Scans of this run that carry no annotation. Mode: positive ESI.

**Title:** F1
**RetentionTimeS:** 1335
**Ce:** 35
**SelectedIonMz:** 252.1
206.2 , 989
234.0 , 999

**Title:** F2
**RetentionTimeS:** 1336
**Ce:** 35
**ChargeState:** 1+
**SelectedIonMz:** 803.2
272.3 , 33
309.1 , 743
318.1 , 232
333.1 , 999
465.4 , 52
471.2 , 64
494.7 , 73
495.3 , 70
496.2 , 51
565.2 , 34
622.9 , 34
640.9 , 32
658.9 , 31
729.3 , 88
737.3 , 46
744.3 , 36
784.1 , 32
785.9 , 31
788.6 , 31
794.2 , 57

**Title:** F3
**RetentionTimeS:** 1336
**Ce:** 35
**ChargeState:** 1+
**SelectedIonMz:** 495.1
333.1 , 999

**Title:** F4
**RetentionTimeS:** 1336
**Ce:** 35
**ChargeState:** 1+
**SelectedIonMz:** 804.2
291.4 , 139
309.1 , 929
310.1 , 452
333.2 , 780
334.2 , 530
357.3 , 141
472.0 , 88
480.5 , 178
495.0 , 187
496.1 , 518
584.4 , 95
627.4 , 136
673.0 , 321
673.9 , 181
675.7 , 101
713.5 , 89
716.0 , 95
729.4 , 999
730.3 , 289
737.4 , 261
745.4 , 94
751.2 , 194
754.4 , 163
772.6 , 135
773.6 , 100
785.0 , 117
786.1 , 145
788.0 , 150

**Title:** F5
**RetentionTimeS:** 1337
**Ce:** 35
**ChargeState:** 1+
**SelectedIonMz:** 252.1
206.1 , 951
234.0 , 999

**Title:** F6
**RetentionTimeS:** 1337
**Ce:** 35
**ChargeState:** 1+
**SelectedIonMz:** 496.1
333.1 , 444
334.0 , 999
452.2 , 47

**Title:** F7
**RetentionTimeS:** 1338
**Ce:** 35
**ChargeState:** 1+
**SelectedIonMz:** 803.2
291.1 , 50
309.1 , 486
318.1 , 276
332.6 , 60
333.2 , 999
494.7 , 70
495.4 , 142
496.3 , 72
672.8 , 80
729.3 , 33

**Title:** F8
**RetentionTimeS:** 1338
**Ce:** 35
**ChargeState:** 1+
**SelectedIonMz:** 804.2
308.5 , 210
309.1 , 371
310.1 , 141
318.0 , 307
318.9 , 326
333.1 , 999
334.1 , 774
369.2 , 136
375.0 , 164
447.5 , 186
494.9 , 159
496.1 , 427
497.2 , 135
567.2 , 234
595.9 , 166
622.0 , 248
664.1 , 101
664.9 , 132
673.3 , 700
715.6 , 176
729.4 , 431
730.2 , 119
738.2 , 131
754.6 , 416
759.4 , 161
772.3 , 93
786.4 , 295
787.2 , 190

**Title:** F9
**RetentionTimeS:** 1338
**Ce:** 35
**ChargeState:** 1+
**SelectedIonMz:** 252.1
206.1 , 934
234.0 , 999

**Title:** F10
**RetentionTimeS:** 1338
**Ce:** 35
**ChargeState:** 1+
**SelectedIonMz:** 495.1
333.1 , 999
451.2 , 42

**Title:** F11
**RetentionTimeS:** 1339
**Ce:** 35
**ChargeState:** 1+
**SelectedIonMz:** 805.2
299.3 , 109
309.2 , 483
310.1 , 79
311.1 , 135
318.1 , 89
333.1 , 999
334.1 , 234
335.2 , 573
429.1 , 118
449.1 , 72
495.1 , 121
496.2 , 237
497.5 , 83
557.0 , 185
583.1 , 207
607.1 , 165
629.5 , 180
635.8 , 87
642.3 , 117
674.8 , 136
679.2 , 69
729.6 , 167
730.2 , 104
735.1 , 59
773.6 , 152
782.2 , 224
787.3 , 99
788.7 , 110

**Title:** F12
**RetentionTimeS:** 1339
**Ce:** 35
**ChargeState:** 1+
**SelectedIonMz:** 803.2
291.2 , 54
309.1 , 406
317.0 , 54
317.9 , 148
333.1 , 999
494.9 , 248
496.2 , 221
641.2 , 67
680.1 , 67
715.3 , 34
720.6 , 58
728.3 , 42
729.3 , 78
737.2 , 32
780.4 , 43
786.0 , 38
788.3 , 33

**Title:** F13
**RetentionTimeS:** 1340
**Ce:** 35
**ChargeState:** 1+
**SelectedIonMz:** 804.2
305.2 , 100
309.1 , 565
310.0 , 248
317.9 , 258
333.2 , 999
334.2 , 535
370.9 , 124
374.7 , 90
464.4 , 72
495.1 , 248
496.2 , 605
497.3 , 196
553.0 , 141
624.1 , 71
642.0 , 111
659.0 , 140
664.4 , 105
673.0 , 291
673.8 , 91
680.2 , 64
715.9 , 127
716.6 , 117
729.4 , 811
774.8 , 216
781.0 , 234
784.6 , 120
785.8 , 97
786.5 , 126

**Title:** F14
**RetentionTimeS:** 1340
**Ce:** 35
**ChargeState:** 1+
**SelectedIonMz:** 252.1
206.1 , 999
234.0 , 960

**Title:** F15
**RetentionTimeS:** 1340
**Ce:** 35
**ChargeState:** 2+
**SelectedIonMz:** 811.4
666.6 , 103
680.2 , 452
681.0 , 109
722.7 , 113
728.0 , 34
736.9 , 999
737.9 , 48
788.4 , 173
793.7 , 76
994.4 , 31
1065.4 , 41
1066.5 , 75
1164.4 , 82
1165.5 , 176
1166.6 , 55
1222.6 , 64

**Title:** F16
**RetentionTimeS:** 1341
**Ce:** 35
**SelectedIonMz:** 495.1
333.0 , 999
451.2 , 126

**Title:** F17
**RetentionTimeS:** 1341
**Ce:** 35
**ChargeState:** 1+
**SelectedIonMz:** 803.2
309.2 , 263
318.1 , 158
333.1 , 999
375.1 , 39
495.0 , 111
496.1 , 136
623.1 , 33
641.1 , 33
673.0 , 32
780.9 , 45
785.3 , 32

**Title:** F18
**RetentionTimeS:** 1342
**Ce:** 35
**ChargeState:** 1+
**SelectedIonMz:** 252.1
206.1 , 999
234.0 , 949

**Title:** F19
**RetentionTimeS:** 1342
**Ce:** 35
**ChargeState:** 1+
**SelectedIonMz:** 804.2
309.5 , 445
310.3 , 231
318.1 , 86
319.1 , 174
333.2 , 999
334.1 , 670
343.1 , 138
370.8 , 96
448.2 , 90
470.5 , 101
495.2 , 445
496.2 , 870
497.3 , 647
564.0 , 223
640.7 , 91
660.2 , 118
672.0 , 85
673.1 , 397
673.8 , 130
680.9 , 170
729.4 , 814
730.2 , 382
744.4 , 88
766.3 , 82
771.9 , 116
781.2 , 311
785.4 , 276
792.6 , 169

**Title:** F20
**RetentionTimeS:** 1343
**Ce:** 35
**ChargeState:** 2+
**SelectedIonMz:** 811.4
308.1 , 35
666.1 , 85
667.0 , 43
680.4 , 511
722.7 , 112
723.6 , 41
728.0 , 61
736.9 , 999
737.9 , 44
788.2 , 131
789.0 , 58
793.1 , 40
793.9 , 68
995.4 , 44
1065.5 , 35
1066.5 , 68
1164.5 , 73
1165.5 , 171
1166.6 , 46
1222.5 , 69

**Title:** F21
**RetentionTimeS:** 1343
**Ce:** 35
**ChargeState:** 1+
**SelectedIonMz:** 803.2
291.2 , 42
309.1 , 298
318.1 , 197
333.2 , 999
495.1 , 180
496.1 , 112
785.0 , 62

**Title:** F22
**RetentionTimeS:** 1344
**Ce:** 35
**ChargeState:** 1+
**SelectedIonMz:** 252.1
206.1 , 999
234.0 , 952

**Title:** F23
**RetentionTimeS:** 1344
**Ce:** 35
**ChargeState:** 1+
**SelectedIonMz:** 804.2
291.2 , 97
309.2 , 442
310.2 , 310
318.0 , 145
333.1 , 999
334.1 , 835
372.3 , 107
484.1 , 105
495.2 , 272
496.3 , 338
497.1 , 229
556.1 , 69
606.5 , 78
642.2 , 66
657.1 , 103
672.7 , 194
673.7 , 119
700.3 , 65
716.8 , 137
729.8 , 268
736.4 , 214
738.0 , 126
768.9 , 121
771.1 , 73
772.1 , 78
785.0 , 165
786.2 , 176
789.5 , 81

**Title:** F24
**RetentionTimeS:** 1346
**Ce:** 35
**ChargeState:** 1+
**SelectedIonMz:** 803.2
291.1 , 57
301.1 , 39
309.1 , 360
317.2 , 35
318.1 , 147
333.0 , 999
470.9 , 35
477.0 , 35
495.1 , 176
496.2 , 162
729.5 , 49
738.0 , 40
779.9 , 40
785.0 , 61

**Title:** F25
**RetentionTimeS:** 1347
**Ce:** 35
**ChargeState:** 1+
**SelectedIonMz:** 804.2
309.2 , 284
310.0 , 217
319.3 , 179
333.1 , 999
334.2 , 770
374.3 , 76
376.2 , 117
443.2 , 66
472.0 , 82
473.6 , 75
476.6 , 93
495.2 , 240
496.4 , 753
497.4 , 70
637.1 , 107
673.3 , 534
680.5 , 80
688.3 , 84
696.4 , 136
713.0 , 87
715.4 , 68
720.3 , 101
721.0 , 65
729.4 , 580
730.3 , 302
750.9 , 123
778.7 , 146
786.4 , 113

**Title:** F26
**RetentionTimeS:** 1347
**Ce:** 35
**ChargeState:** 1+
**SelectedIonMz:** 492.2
173.2 , 113
179.1 , 47
190.5 , 60
191.2 , 174
209.1 , 180
270.4 , 46
338.3 , 43
344.3 , 47
347.2 , 39
363.0 , 126
368.8 , 60
373.3 , 78
389.1 , 39
409.3 , 50
421.1 , 151
431.4 , 32
434.5 , 70
438.1 , 103
439.2 , 84
456.3 , 400
457.0 , 999
462.6 , 44
464.3 , 51
473.5 , 56
474.3 , 176
474.9 , 44
475.5 , 49
483.8 , 103

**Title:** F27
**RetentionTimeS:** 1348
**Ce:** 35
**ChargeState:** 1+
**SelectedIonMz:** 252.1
206.2 , 999
234.0 , 936

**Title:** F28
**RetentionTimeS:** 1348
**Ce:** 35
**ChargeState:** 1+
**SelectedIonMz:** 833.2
323.7 , 114
333.1 , 999
339.1 , 336
347.1 , 56
371.0 , 55
375.4 , 131
471.4 , 94
495.0 , 346
537.3 , 58
543.4 , 135
554.9 , 183
566.5 , 123
623.2 , 62
630.1 , 82
633.3 , 51
653.3 , 100
664.3 , 64
671.4 , 79
706.6 , 82
712.6 , 51
728.6 , 86
758.1 , 101
771.5 , 57
775.1 , 59
801.4 , 140
810.9 , 91
814.4 , 96
815.6 , 180

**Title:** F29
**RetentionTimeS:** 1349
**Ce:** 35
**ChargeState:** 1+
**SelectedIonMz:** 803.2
280.3 , 49
308.1 , 40
309.2 , 322
318.3 , 88
333.1 , 999
342.7 , 56
345.0 , 37
361.2 , 32
378.6 , 39
470.6 , 52
495.2 , 188
496.2 , 701
555.3 , 75
672.9 , 104
700.9 , 193
706.9 , 96
721.4 , 52
723.1 , 62
728.3 , 46
729.4 , 103
737.0 , 117
746.6 , 67
758.3 , 34
759.0 , 58
780.9 , 45
784.2 , 72
785.1 , 208
791.3 , 147

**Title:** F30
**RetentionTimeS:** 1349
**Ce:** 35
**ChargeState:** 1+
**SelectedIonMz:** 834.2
318.2 , 84
333.0 , 400
334.3 , 427
339.0 , 84
375.4 , 181
396.2 , 107
424.0 , 114
444.2 , 90
455.2 , 205
472.0 , 81
595.3 , 87
658.4 , 87
672.3 , 101
695.7 , 261
724.2 , 83
743.2 , 102
744.4 , 83
752.6 , 464
765.1 , 164
771.0 , 117
785.1 , 328
793.9 , 427
798.2 , 109
802.4 , 999
803.4 , 259
809.9 , 158
815.0 , 103
816.1 , 313

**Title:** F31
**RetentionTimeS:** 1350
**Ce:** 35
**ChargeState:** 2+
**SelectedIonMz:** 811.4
666.3 , 158
667.1 , 36
680.2 , 581
681.0 , 128
722.9 , 220
728.1 , 74
736.7 , 999
737.6 , 347
788.2 , 135
788.8 , 113
793.5 , 99
794.4 , 55
994.3 , 32
995.3 , 41
1065.4 , 33
1066.4 , 72
1164.5 , 92
1165.5 , 250
1166.6 , 48
1221.6 , 39
1222.6 , 110

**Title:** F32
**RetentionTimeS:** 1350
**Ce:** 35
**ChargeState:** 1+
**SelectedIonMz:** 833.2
283.4 , 91
318.0 , 79
321.1 , 97
333.1 , 999
339.0 , 749
375.0 , 139
440.8 , 49
477.4 , 45
492.8 , 151
495.1 , 592
524.2 , 169
573.8 , 63
605.2 , 91
653.3 , 81
657.3 , 279
670.9 , 227
704.5 , 111
709.0 , 46
713.0 , 54
739.6 , 62
745.0 , 203
759.3 , 135
792.4 , 58
798.3 , 73
801.3 , 120
814.8 , 147
815.5 , 71
818.5 , 45

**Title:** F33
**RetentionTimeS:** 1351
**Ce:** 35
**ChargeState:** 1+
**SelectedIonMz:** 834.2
333.1 , 286
334.2 , 618
339.0 , 344
340.2 , 364
355.2 , 249
375.2 , 222
411.1 , 216
496.1 , 364
628.6 , 226
658.2 , 221
672.2 , 183
673.8 , 281
686.9 , 257
696.0 , 863
738.6 , 504
752.2 , 424
780.2 , 559
786.4 , 218
793.7 , 999
796.5 , 203
801.9 , 792
802.5 , 893
803.5 , 200
807.9 , 331
810.1 , 837
811.8 , 425
815.4 , 194
816.5 , 741

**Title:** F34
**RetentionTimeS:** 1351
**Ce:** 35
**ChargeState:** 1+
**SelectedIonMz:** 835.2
334.2 , 156
339.1 , 109
457.8 , 79
491.4 , 104
497.1 , 86
608.3 , 132
626.8 , 337
666.0 , 130
682.1 , 118
686.3 , 198
696.0 , 257
696.7 , 144
728.1 , 75
730.5 , 94
738.8 , 125
752.7 , 794
763.3 , 110
780.5 , 239
791.5 , 84
794.3 , 808
802.9 , 999
803.8 , 212
809.3 , 172
817.2 , 76
818.2 , 423
820.8 , 126
823.0 , 76
825.1 , 100

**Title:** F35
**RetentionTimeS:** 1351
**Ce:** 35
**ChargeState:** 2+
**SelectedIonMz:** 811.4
666.5 , 143
680.2 , 413
680.9 , 157
722.7 , 103
723.5 , 60
728.6 , 42
736.9 , 999
788.5 , 186
793.6 , 84
1065.5 , 40
1066.4 , 45
1137.5 , 30
1164.5 , 55
1165.5 , 165
1166.5 , 38
1221.7 , 43
1222.6 , 58

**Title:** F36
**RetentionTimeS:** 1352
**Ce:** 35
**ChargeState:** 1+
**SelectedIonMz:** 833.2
281.9 , 55
318.2 , 58
333.2 , 999
339.1 , 611
342.2 , 44
356.9 , 41
375.0 , 300
395.5 , 50
399.1 , 44
456.2 , 45
459.0 , 140
495.1 , 555
503.1 , 44
508.2 , 43
537.4 , 43
641.1 , 42
652.6 , 47
657.1 , 36
671.2 , 99
673.2 , 46
727.2 , 52
743.0 , 68
746.4 , 52
759.2 , 39
773.3 , 35
801.2 , 444
815.2 , 184
816.4 , 48

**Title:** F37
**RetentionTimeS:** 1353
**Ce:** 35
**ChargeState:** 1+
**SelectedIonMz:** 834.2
266.5 , 79
318.0 , 200
333.4 , 246
334.2 , 497
339.0 , 334
376.2 , 188
403.6 , 55
472.2 , 121
492.4 , 86
556.3 , 203
577.2 , 66
592.9 , 112
669.7 , 254
672.5 , 138
682.0 , 659
687.9 , 356
695.8 , 623
730.0 , 62
752.5 , 274
775.9 , 99
793.7 , 268
795.6 , 411
802.4 , 999
803.0 , 128
808.1 , 75
809.3 , 373
811.8 , 149
817.1 , 72

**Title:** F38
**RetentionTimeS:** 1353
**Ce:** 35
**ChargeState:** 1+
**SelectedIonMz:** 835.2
334.0 , 121
339.2 , 60
347.2 , 67
420.3 , 63
479.2 , 107
549.4 , 131
602.2 , 53
668.2 , 54
681.7 , 231
696.1 , 292
696.8 , 174
728.3 , 105
737.9 , 64
738.8 , 56
743.1 , 77
743.9 , 94
752.9 , 597
753.6 , 57
773.3 , 89
787.5 , 152
789.0 , 78
794.4 , 445
795.6 , 49
802.6 , 999
803.8 , 127
808.8 , 90
818.0 , 165
818.6 , 77

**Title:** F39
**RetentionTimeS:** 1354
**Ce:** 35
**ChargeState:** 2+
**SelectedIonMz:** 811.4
666.4 , 202
679.8 , 154
680.5 , 623
722.8 , 169
723.6 , 40
727.7 , 43
728.6 , 36
736.7 , 999
737.4 , 358
788.5 , 257
793.6 , 150
995.6 , 40
1065.4 , 44
1066.5 , 90
1164.6 , 88
1165.5 , 165
1166.6 , 46
1221.6 , 53
1222.6 , 87

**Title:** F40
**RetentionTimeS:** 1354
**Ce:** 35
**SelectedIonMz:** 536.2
177.0 , 380
253.5 , 128
294.3 , 140
310.2 , 172
342.7 , 132
348.1 , 135
355.4 , 116
360.2 , 642
364.5 , 144
374.1 , 262
375.2 , 627
404.6 , 213
406.8 , 139
428.8 , 211
436.3 , 535
437.1 , 183
438.2 , 141
447.9 , 190
461.6 , 220
462.7 , 337
476.0 , 180
496.0 , 497
501.0 , 159
502.2 , 158
510.6 , 172
514.3 , 149
518.1 , 999
519.1 , 688

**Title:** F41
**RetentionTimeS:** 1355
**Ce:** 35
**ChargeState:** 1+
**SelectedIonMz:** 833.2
244.9 , 37
287.3 , 73
318.2 , 205
325.2 , 64
333.2 , 999
339.1 , 625
375.1 , 159
413.2 , 77
416.3 , 44
445.1 , 71
459.1 , 94
492.1 , 41
495.0 , 361
497.2 , 40
509.4 , 62
627.4 , 207
633.4 , 177
652.7 , 101
655.4 , 33
670.6 , 208
671.3 , 58
708.9 , 95
711.1 , 69
712.3 , 213
723.0 , 43
797.9 , 38
801.1 , 121
814.9 , 412

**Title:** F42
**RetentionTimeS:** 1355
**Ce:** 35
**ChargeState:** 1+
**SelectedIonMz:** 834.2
261.3 , 167
318.2 , 122
333.3 , 879
334.3 , 235
339.1 , 576
340.0 , 250
376.2 , 175
478.1 , 246
495.4 , 246
496.2 , 610
585.5 , 174
593.3 , 152
643.9 , 133
666.5 , 139
696.0 , 125
700.2 , 217
706.4 , 155
738.4 , 191
752.4 , 583
762.7 , 174
790.2 , 161
793.9 , 463
801.4 , 353
802.6 , 999
810.0 , 261
811.8 , 161
815.8 , 172
816.7 , 163

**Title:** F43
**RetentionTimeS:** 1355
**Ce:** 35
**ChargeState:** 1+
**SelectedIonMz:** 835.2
308.3 , 66
332.9 , 70
334.1 , 138
391.3 , 65
416.1 , 148
438.1 , 96
473.3 , 71
496.9 , 97
506.9 , 76
508.8 , 90
626.2 , 82
642.2 , 84
643.8 , 155
682.9 , 72
695.8 , 228
696.9 , 387
699.6 , 70
715.0 , 68
717.6 , 103
738.7 , 296
752.9 , 721
759.2 , 69
789.5 , 180
794.3 , 365
794.9 , 130
802.7 , 999
817.2 , 144
819.2 , 65

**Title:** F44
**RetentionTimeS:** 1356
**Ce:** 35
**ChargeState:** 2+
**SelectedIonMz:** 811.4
666.1 , 153
666.9 , 42
671.3 , 33
680.2 , 585
681.0 , 136
722.8 , 148
723.5 , 39
727.7 , 70
736.7 , 999
737.4 , 255
788.2 , 190
788.9 , 60
793.2 , 75
794.0 , 80
994.5 , 34
995.5 , 37
1065.4 , 54
1066.5 , 65
1164.6 , 138
1165.5 , 154
1166.6 , 52
1221.6 , 42
1222.6 , 78
1223.6 , 31

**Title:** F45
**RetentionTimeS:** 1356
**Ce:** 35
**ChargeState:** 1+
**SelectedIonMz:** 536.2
174.3 , 100
177.3 , 181
257.3 , 153
308.1 , 103
324.2 , 91
325.2 , 141
343.1 , 299
356.2 , 78
360.2 , 639
366.9 , 105
373.9 , 204
375.1 , 207
377.9 , 87
407.1 , 99
435.9 , 150
436.8 , 176
439.1 , 359
466.6 , 175
475.2 , 188
489.7 , 160
498.2 , 239
500.4 , 107
501.2 , 196
509.5 , 79
514.2 , 100
518.1 , 999
519.1 , 312
519.7 , 166

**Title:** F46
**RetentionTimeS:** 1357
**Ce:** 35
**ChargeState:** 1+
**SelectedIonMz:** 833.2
262.9 , 92
280.9 , 78
316.6 , 110
317.7 , 50
327.8 , 96
333.0 , 999
338.4 , 51
339.1 , 76
356.2 , 64
375.3 , 88
494.9 , 120
506.3 , 58
526.4 , 52
534.9 , 69
582.0 , 79
635.3 , 83
643.4 , 66
702.2 , 49
709.8 , 53
712.3 , 422
714.1 , 72
759.0 , 115
787.0 , 241
788.2 , 51
797.6 , 284
801.2 , 45
805.6 , 268
815.1 , 93

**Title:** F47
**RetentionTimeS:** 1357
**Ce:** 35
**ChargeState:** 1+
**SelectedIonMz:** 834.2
333.2 , 66
334.3 , 106
339.2 , 107
340.1 , 70
610.1 , 89
640.2 , 74
658.9 , 68
667.3 , 117
682.4 , 74
695.6 , 293
730.0 , 109
752.4 , 490
768.4 , 96
782.6 , 70
783.9 , 237
785.5 , 125
788.8 , 323
793.5 , 200
797.6 , 85
798.3 , 142
802.4 , 999
808.4 , 86
815.2 , 75
816.3 , 187
817.6 , 110
818.7 , 216
821.2 , 117
822.6 , 696

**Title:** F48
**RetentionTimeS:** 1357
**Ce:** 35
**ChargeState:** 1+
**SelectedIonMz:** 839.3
298.4 , 80
450.9 , 75
466.2 , 67
520.2 , 66
580.9 , 92
627.3 , 153
631.0 , 228
641.8 , 206
644.1 , 67
645.3 , 141
659.2 , 934
663.2 , 247
669.6 , 143
670.2 , 121
677.1 , 165
709.1 , 518
722.4 , 191
750.3 , 145
764.9 , 229
765.9 , 87
771.4 , 77
789.3 , 434
795.2 , 140
805.3 , 60
807.1 , 266
817.1 , 407
821.2 , 999
828.3 , 240

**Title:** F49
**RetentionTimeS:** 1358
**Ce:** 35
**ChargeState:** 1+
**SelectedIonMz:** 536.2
176.8 , 127
180.0 , 162
215.5 , 117
272.1 , 208
309.3 , 205
325.4 , 182
335.7 , 254
339.0 , 170
342.7 , 350
343.5 , 189
350.3 , 119
360.2 , 325
367.4 , 121
373.3 , 171
374.0 , 186
375.1 , 195
406.8 , 174
407.4 , 336
447.9 , 257
465.3 , 125
467.6 , 335
501.2 , 258
502.3 , 222
504.2 , 124
512.7 , 203
518.2 , 999
518.9 , 901
520.7 , 202

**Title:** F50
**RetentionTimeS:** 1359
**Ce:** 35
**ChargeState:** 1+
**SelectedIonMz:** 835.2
260.4 , 51
355.5 , 84
358.4 , 64
373.1 , 60
465.8 , 53
505.3 , 84
549.4 , 101
585.6 , 163
645.0 , 146
670.2 , 81
681.3 , 136
687.7 , 54
693.5 , 77
696.2 , 706
738.5 , 61
752.8 , 999
753.4 , 167
771.0 , 81
794.1 , 462
795.0 , 102
803.0 , 560
803.7 , 61
812.5 , 220
817.0 , 87
817.6 , 145
818.3 , 140
819.4 , 260
826.5 , 60

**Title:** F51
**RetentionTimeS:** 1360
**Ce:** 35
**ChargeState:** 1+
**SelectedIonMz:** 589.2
229.2 , 38
279.2 , 36
291.2 , 69
311.1 , 374
323.2 , 453
325.2 , 51
333.3 , 32
335.2 , 87
341.0 , 44
347.2 , 42
359.2 , 32
365.0 , 71
377.3 , 48
401.0 , 97
417.2 , 37
419.1 , 41
505.0 , 99
522.5 , 33
523.2 , 212
541.1 , 285
559.1 , 999

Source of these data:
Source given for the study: Spinacia oleracea
Acquired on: LTQ-FT (Thermo Fisher Scientific)
Sample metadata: organism: Spinacia oleracea; tissue: leaf; cultivar: Kanaji
Project: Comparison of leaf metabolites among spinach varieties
